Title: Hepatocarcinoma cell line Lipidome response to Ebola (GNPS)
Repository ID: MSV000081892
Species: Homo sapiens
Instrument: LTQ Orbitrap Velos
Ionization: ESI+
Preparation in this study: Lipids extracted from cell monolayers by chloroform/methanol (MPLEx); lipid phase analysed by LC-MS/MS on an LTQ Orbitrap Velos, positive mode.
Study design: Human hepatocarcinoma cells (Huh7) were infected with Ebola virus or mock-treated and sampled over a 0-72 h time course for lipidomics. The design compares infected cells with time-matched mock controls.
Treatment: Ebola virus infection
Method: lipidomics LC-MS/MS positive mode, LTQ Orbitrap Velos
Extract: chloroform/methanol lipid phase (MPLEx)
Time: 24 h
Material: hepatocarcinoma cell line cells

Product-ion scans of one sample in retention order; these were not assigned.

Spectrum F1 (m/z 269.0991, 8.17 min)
# m/z;abundance
95.1210;3
101.1269;3
111.1527;3
123.1618;17
127.1268;11
137.1268;14
141.1332;3
149.1259;4
153.1726;3
163.1954;9
165.1964;3
169.1318;11
171.1391;3
177.0301;4
179.1574;3
181.0883;8
191.1453;7
195.1729;6
197.1993;3
205.1589;3
209.1092;19
211.2068;11
223.0826;15
227.1950;7
233.2149;34
237.2229;4
251.1447;100
252.1473;5

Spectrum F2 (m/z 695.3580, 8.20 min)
# m/z;abundance
237.2077;13
296.1837;12
307.2650;16
349.3571;14
364.3068;13
379.3125;17
391.3284;12
421.1833;13
435.2256;20
437.3596;12
449.3792;13
451.3553;49
465.4058;13
467.2802;12
475.2868;14
479.2952;18
536.3528;12
547.3284;20
565.4258;41
581.3131;12
595.5760;18
607.4935;13
621.4699;42
634.4478;13
635.4962;41
637.3458;29
649.5440;16
677.2082;100

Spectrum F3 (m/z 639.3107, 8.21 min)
# m/z;abundance
337.0249;3
338.0266;3
339.0304;2
393.0866;4
394.0901;10
395.0925;7
470.1232;2
471.1258;2
526.1849;13
527.1874;29
582.2468;22
583.2496;100
639.3118;15

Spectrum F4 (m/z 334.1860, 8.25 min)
# m/z;abundance
97.0687;35
99.1039;14
101.1247;42
109.0830;17
111.1512;11
113.0958;29
115.1438;30
123.1617;14
125.0491;11
131.0508;8
141.0925;13
149.0898;18
155.1811;9
157.0634;15
161.0656;9
167.1736;10
169.1710;36
171.1215;31
246.2410;10
271.1602;9
274.2931;14
276.3255;8
288.1391;14
299.0921;15
306.2979;8
316.2433;93
317.1291;100
317.7406;9

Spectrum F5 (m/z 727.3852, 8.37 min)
# m/z;abundance
123.0418;15
132.0766;3
137.0572;4
177.9888;2
181.0839;6
184.0730;11
195.0995;6
204.2176;2
207.0990;3
209.0789;4
221.1142;4
237.1094;6
251.1254;4
253.1057;5
253.1412;3
267.1170;4
272.7684;3
293.1367;3
295.1522;3
309.1686;4
361.9360;2
367.1780;5
369.1834;10
584.0355;3
597.3182;4
613.2684;37
669.3317;100
727.3804;32

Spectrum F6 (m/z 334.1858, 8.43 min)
# m/z;abundance
99.1096;22
101.0604;22
111.1127;12
115.0346;51
123.1565;17
131.1207;10
149.1219;15
155.1912;11
157.0739;14
164.1549;11
167.1413;26
169.0950;37
171.1191;25
204.2180;25
206.1973;11
215.2749;18
227.2133;7
251.2766;9
257.2374;10
271.2399;7
274.2752;19
276.3469;9
283.1513;11
290.2395;9
298.1782;11
299.2585;16
316.1503;75
317.1566;100

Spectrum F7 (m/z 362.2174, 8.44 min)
# m/z;abundance
95.0864;7
97.1334;20
101.1019;15
113.1010;11
115.0635;17
118.1196;4
119.0369;24
120.1395;16
123.1151;21
125.0748;5
137.1277;5
157.1134;16
159.0774;3
181.1752;7
195.1128;3
215.0746;8
232.2358;5
240.2831;25
263.2882;3
295.2508;4
302.1676;5
305.2597;4
315.2084;4
326.2654;12
327.2263;16
343.3299;8
344.3490;41
345.2203;100

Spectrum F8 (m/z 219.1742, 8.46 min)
# m/z;abundance
81.1025;2
107.1334;9
119.1223;5
121.0966;5
125.1219;4
133.1122;2
135.0708;14
137.1590;9
145.1657;7
159.0043;35
160.1195;4
161.1983;21
173.1806;7
175.2252;15
178.1107;10
191.2099;21
201.0866;100
202.2379;2
203.1613;6

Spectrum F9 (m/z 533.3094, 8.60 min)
# m/z;abundance
255.1133;5
285.1277;5
329.2202;5
331.2541;5
341.2689;5
343.2447;9
345.2780;5
347.2490;6
403.2893;17
433.4708;11
445.4113;20
456.1514;5
457.2706;8
459.4113;10
471.4723;9
473.3080;27
474.0508;5
475.3369;20
477.2775;6
480.4699;7
487.5219;15
489.5388;5
497.4593;13
498.3806;13
514.4967;15
515.4468;100
516.4042;30
524.9606;27

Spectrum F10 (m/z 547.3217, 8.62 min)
# m/z;abundance
123.0464;4
169.1427;3
265.2863;3
311.2769;8
329.2201;3
345.3235;6
359.0789;3
361.2931;4
416.2659;4
417.3302;16
433.3823;5
447.3604;4
459.2374;13
471.0007;6
472.0234;4
473.2945;5
485.5423;6
486.5784;4
487.3373;17
489.2632;13
501.3057;9
503.3267;5
511.3034;10
512.3475;9
528.5148;11
529.4378;100
530.3620;40
538.4018;4

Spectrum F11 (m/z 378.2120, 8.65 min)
# m/z;abundance
96.0933;8
99.0914;48
113.1382;25
115.0891;52
123.0829;37
127.1270;17
137.1595;23
139.1171;14
141.1371;32
156.0512;8
157.1175;29
195.1195;11
223.2562;8
231.1352;13
248.1814;46
249.9503;11
280.0182;9
289.2864;15
290.2905;9
302.1392;10
318.2204;11
319.3711;12
320.2759;8
332.3515;18
341.6906;11
343.2751;14
360.3220;100
361.2987;72

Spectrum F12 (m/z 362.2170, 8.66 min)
# m/z;abundance
91.0542;3
119.0857;100
120.0890;57
136.1123;4
137.1152;2
240.2690;18
241.2724;32
243.2879;3
269.3048;3
